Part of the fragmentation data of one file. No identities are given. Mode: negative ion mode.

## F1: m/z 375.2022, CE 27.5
{"mz": [59.012, 69.985, 71.013, 78.958], "intensity": [1000, 23, 24, 31]}

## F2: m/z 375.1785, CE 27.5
{"mz": [59.012, 71.012, 177.091, 192.115, 205.123, 220.146, 221.154, 222.158, 236.105, 237.109, 293.176, 294.179, 318.096, 375.178], "intensity": [73, 115, 37, 74, 31, 411, 1000, 66, 908, 73, 419, 33, 38, 80]}

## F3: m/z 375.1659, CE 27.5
{"mz": [59.013, 71.013, 73.028, 85.028, 89.023, 101.023, 113.023, 119.034, 177.092, 212.083, 241.073, 255.088, 357.155, 375.166], "intensity": [750, 501, 108, 214, 297, 423, 201, 186, 124, 95, 117, 500, 281, 1000]}

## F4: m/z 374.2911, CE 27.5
{"mz": [59.013, 217.002, 314.271], "intensity": [1000, 33, 23]}

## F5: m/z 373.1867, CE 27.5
{"mz": [59.013, 71.013, 73.028, 85.028, 89.023, 101.023, 108.044, 113.023, 119.034, 122.060, 132.044, 152.071, 297.124, 341.114], "intensity": [1000, 92, 48, 20, 54, 38, 23, 48, 22, 97, 191, 187, 59, 182]}

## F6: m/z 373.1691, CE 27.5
{"mz": [59.012, 63.961, 79.956, 80.964, 96.959, 119.987, 171.102, 173.063, 183.138, 189.058, 201.112, 293.212, 355.159, 373.168], "intensity": [60, 573, 1000, 284, 54, 50, 65, 95, 45, 378, 84, 76, 65, 409]}

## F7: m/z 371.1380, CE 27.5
{"mz": [79.956, 96.959, 180.980, 241.002, 371.138], "intensity": [28, 1000, 24, 40, 956]}

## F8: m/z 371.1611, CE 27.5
{"mz": [59.012, 108.081, 121.052, 130.029, 131.036, 132.044, 136.076, 137.079, 153.043, 158.024, 162.055, 190.050, 222.077, 371.161], "intensity": [64, 27, 41, 27, 26, 62, 1000, 39, 45, 82, 43, 312, 271, 465]}

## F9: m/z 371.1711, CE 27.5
{"mz": [59.012, 61.987, 71.012, 73.028, 75.007, 96.959, 113.023, 121.028, 167.107, 168.110, 181.124, 191.107, 209.118, 221.117], "intensity": [405, 101, 78, 62, 68, 75, 41, 41, 1000, 59, 42, 72, 42, 73]}

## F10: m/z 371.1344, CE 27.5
{"mz": [59.013, 69.033], "intensity": [1000, 25]}

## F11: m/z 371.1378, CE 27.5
{"mz": [59.013, 79.956, 96.959, 101.023, 180.980, 241.002, 371.138], "intensity": [30, 33, 1000, 24, 25, 40, 941]}

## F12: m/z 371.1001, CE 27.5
{"mz": [59.013, 69.033, 185.008], "intensity": [1000, 27, 21]}

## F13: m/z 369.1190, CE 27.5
{"mz": [55.018, 59.012, 69.033, 70.037, 71.012, 85.028, 95.013, 97.028, 99.008, 141.018, 185.008, 186.012, 369.119], "intensity": [37, 44, 1000, 21, 26, 21, 31, 205, 249, 91, 522, 24, 69]}

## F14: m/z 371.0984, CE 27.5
{"mz": [59.012, 71.013, 72.992, 75.007, 85.028, 87.008, 89.023, 99.008, 113.023, 121.028, 150.031, 165.055, 249.061, 371.097], "intensity": [272, 230, 82, 189, 213, 96, 101, 85, 316, 1000, 181, 219, 216, 631]}

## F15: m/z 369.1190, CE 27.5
{"mz": [55.017, 59.012, 69.033, 73.039, 81.033, 95.013, 97.028, 99.008, 141.018, 164.071, 165.074, 185.008, 251.127, 369.119], "intensity": [27, 40, 1000, 78, 39, 33, 183, 257, 79, 42, 34, 508, 49, 84]}

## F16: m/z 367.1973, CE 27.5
{"mz": [59.013, 71.013, 85.028, 93.033, 101.023, 113.024, 145.029, 161.045, 173.044, 307.176], "intensity": [1000, 43, 25, 64, 41, 20, 26, 33, 38, 87]}

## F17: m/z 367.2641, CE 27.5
{"mz": [133.065, 149.096, 150.100, 205.159, 206.162, 295.169, 328.168, 367.264], "intensity": [85, 792, 44, 427, 31, 26, 20, 1000]}

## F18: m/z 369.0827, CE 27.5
{"mz": [67.018, 71.013, 85.028, 87.008, 93.033, 111.044, 123.044, 133.029, 173.045, 177.018, 191.055, 192.059, 195.029, 369.082], "intensity": [47, 27, 85, 102, 361, 43, 359, 132, 263, 103, 1000, 60, 121, 186]}

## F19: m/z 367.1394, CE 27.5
{"mz": [59.013, 148.052, 149.055, 163.039, 163.076, 164.079], "intensity": [31, 1000, 45, 64, 710, 34]}

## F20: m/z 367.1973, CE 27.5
{"mz": [59.013, 71.013, 73.028, 83.013, 85.028, 89.023, 99.008, 101.023, 113.023, 159.030, 161.045, 307.176, 308.181], "intensity": [1000, 162, 45, 24, 67, 36, 29, 137, 67, 22, 168, 191, 21]}

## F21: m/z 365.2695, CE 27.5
{"mz": [55.017, 59.013, 87.007, 105.018, 155.143, 165.128, 181.122, 199.133, 200.136, 347.259, 365.269], "intensity": [10, 28, 11, 13, 13, 23, 13, 320, 16, 53, 1000]}

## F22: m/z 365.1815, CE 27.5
{"mz": [59.013], "intensity": [1000]}

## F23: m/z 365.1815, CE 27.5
{"mz": [59.012, 69.291], "intensity": [1000, 32]}

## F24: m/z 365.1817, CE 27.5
{"mz": [59.013, 69.033, 71.013, 73.028, 85.028, 89.023, 101.023, 101.060, 113.023, 203.019, 263.077, 305.161, 347.171, 365.182], "intensity": [931, 61, 151, 50, 108, 40, 125, 1000, 93, 92, 71, 72, 52, 822]}

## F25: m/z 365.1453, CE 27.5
{"mz": [59.013, 69.033, 71.013, 73.028, 83.013, 85.028, 89.023, 101.023, 101.060, 113.024, 203.020, 263.076, 305.161, 365.143], "intensity": [554, 47, 94, 28, 29, 86, 26, 93, 1000, 62, 47, 47, 36, 159]}

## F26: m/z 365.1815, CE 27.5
{"mz": [59.013, 306.135], "intensity": [1000, 21]}

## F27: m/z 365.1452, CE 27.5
{"mz": [59.013, 71.013, 72.992, 75.007, 85.028, 87.007, 89.023, 95.013, 99.008, 113.023, 115.075, 116.079, 249.061, 365.145], "intensity": [122, 125, 38, 153, 145, 57, 32, 37, 81, 194, 1000, 36, 135, 540]}

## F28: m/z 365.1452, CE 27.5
{"mz": [59.013, 71.012, 72.992, 75.007, 85.028, 87.008, 89.023, 95.013, 99.008, 113.023, 115.075, 249.061, 267.072, 365.145], "intensity": [161, 150, 51, 150, 172, 62, 50, 36, 89, 190, 1000, 164, 37, 647]}

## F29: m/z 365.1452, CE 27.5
{"mz": [59.013, 69.033, 71.013, 75.007, 85.028, 87.007, 89.023, 95.013, 99.008, 113.023, 115.075, 116.079, 249.061, 365.145], "intensity": [166, 34, 142, 140, 184, 63, 43, 38, 92, 213, 1000, 34, 154, 622]}

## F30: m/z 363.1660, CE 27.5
{"mz": [59.013], "intensity": [1000]}

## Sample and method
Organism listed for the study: Portulaca oleracea
Mass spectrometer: Q Exactive
Study: Reference metabolome of Portulaca oleracea, several tissues, redundant spectra removed
